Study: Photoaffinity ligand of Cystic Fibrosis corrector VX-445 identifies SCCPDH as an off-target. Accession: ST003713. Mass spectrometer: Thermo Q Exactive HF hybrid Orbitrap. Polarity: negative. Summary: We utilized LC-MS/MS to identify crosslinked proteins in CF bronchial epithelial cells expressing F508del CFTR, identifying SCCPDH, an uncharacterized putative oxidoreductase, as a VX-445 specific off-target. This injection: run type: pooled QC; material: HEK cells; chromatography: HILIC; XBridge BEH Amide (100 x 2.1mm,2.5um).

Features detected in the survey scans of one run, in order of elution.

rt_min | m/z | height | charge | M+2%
16.82 | 106.041 | 9.1e4 | 1 | -
16.82 | 90.010 | 5.6e4 | - | -
16.84 | 190.928 | 1.3e5 | - | -
16.86 | 146.938 | 8.3e4 | - | -
16.87 | 146.965 | 6.6e4 | - | -
16.88 | 107.025 | 5.3e4 | - | -
16.88 | 190.928 | 1.3e5 | - | -
16.88 | 146.938 | 8.3e4 | - | -
16.90 | 190.928 | 1.3e5 | - | -
16.90 | 160.842 | 6.4e4 | - | -
16.91 | 78.959 | 1.0e5 | - | -
16.91 | 95.025 | 3.6e4 | - | -
16.92 | 180.973 | 1.4e5 | - | -
16.93 | 106.041 | 8.8e4 | 1 | -
16.94 | 190.928 | 1.4e5 | - | -
16.94 | 90.010 | 5.4e4 | - | -
16.95 | 178.977 | 5.8e4 | - | -
16.95 | 106.041 | 9.0e4 | - | -
16.97 | 146.938 | 9.6e4 | - | -
16.98 | 109.040 | 4.4e4 | - | -
16.99 | 146.965 | 7.3e4 | - | -
16.99 | 178.977 | 5.6e4 | - | -
17.00 | 174.956 | 2.2e5 | - | -
17.01 | 190.928 | 1.3e5 | - | -
17.01 | 89.024 | 7.6e4 | - | -
17.03 | 78.959 | 9.9e4 | - | -
17.03 | 146.965 | 6.6e4 | - | -
17.03 | 90.010 | 5.7e4 | - | -
17.04 | 107.025 | 5.6e4 | - | -
17.04 | 152.978 | 3.7e4 | - | -
17.04 | 180.973 | 1.3e5 | - | -
17.04 | 91.030 | 3.2e4 | - | -
17.06 | 146.965 | 6.5e4 | - | -
17.06 | 206.972 | 4.5e4 | - | -
17.08 | 89.024 | 7.5e4 | - | -
17.09 | 106.041 | 6.5e4 | - | -
17.09 | 104.025 | 4.5e4 | 1 | -
17.10 | 174.956 | 2.1e5 | - | -
17.10 | 78.959 | 9.5e4 | - | -
17.10 | 146.965 | 6.7e4 | - | -
17.10 | 190.928 | 1.4e5 | - | -
17.10 | 146.938 | 9.0e4 | 1 | -
17.11 | 107.025 | 5.6e4 | - | -
17.12 | 180.973 | 1.2e5 | - | -
17.12 | 160.842 | 5.9e4 | - | -
17.12 | 109.040 | 4.3e4 | - | -
17.12 | 95.025 | 3.7e4 | - | -
17.12 | 106.041 | 6.5e4 | - | -
17.12 | 107.025 | 5.5e4 | - | -
17.13 | 146.961 | 2.4e4 | - | -
17.14 | 162.839 | 6.1e4 | - | -
17.15 | 90.010 | 5.4e4 | - | -
17.17 | 106.041 | 5.5e4 | - | -
17.17 | 104.025 | 4.2e4 | - | -
17.17 | 146.965 | 7.3e4 | - | -
17.19 | 78.959 | 9.5e4 | - | -
17.21 | 104.025 | 4.5e4 | - | -
17.21 | 162.839 | 6.4e4 | - | -
17.22 | 174.956 | 2.1e5 | - | -
17.22 | 180.973 | 1.3e5 | - | -
17.22 | 106.041 | 6.4e4 | - | -
17.22 | 109.040 | 4.4e4 | 1 | -
17.23 | 146.938 | 8.8e4 | - | -
17.24 | 180.973 | 1.1e5 | - | -
17.25 | 93.009 | 2.5e4 | - | -
17.25 | 90.010 | 5.4e4 | - | -
17.26 | 160.841 | 6.8e4 | - | -
17.27 | 89.024 | 7.1e4 | - | -
17.28 | 180.973 | 1.2e5 | - | -
17.28 | 178.977 | 5.2e4 | - | -
17.29 | 107.025 | 5.2e4 | - | -
17.29 | 109.040 | 4.4e4 | - | -
17.30 | 122.035 | 2.1e4 | - | -
17.31 | 106.041 | 7.8e4 | - | -
17.32 | 146.965 | 7.1e4 | - | -
17.34 | 78.959 | 9.8e4 | - | -
17.36 | 146.938 | 9.1e4 | - | -
17.36 | 190.928 | 1.3e5 | - | -
17.37 | 78.959 | 9.1e4 | - | -
17.37 | 90.010 | 5.3e4 | - | -
17.41 | 180.973 | 1.2e5 | - | -
17.41 | 146.965 | 6.8e4 | - | -
17.41 | 206.972 | 4.6e4 | - | -
17.43 | 146.965 | 7.0e4 | - | -
17.43 | 174.956 | 2.0e5 | - | -
17.43 | 90.010 | 5.7e4 | - | -
17.45 | 121.040 | 3.8e4 | - | -
17.45 | 190.928 | 1.3e5 | - | -
17.45 | 109.040 | 4.2e4 | - | -
17.46 | 107.025 | 5.8e4 | 1 | -
17.47 | 146.965 | 6.9e4 | - | -
17.48 | 106.041 | 6.5e4 | - | -
17.48 | 104.025 | 4.6e4 | - | -
17.49 | 78.959 | 9.1e4 | - | -
17.49 | 154.974 | 2.8e4 | - | -
17.50 | 180.973 | 1.1e5 | - | -
17.50 | 106.041 | 7.3e4 | 1 | -
17.53 | 89.024 | 7.1e4 | - | -
17.53 | 95.025 | 3.8e4 | - | -
17.54 | 78.959 | 9.2e4 | - | -
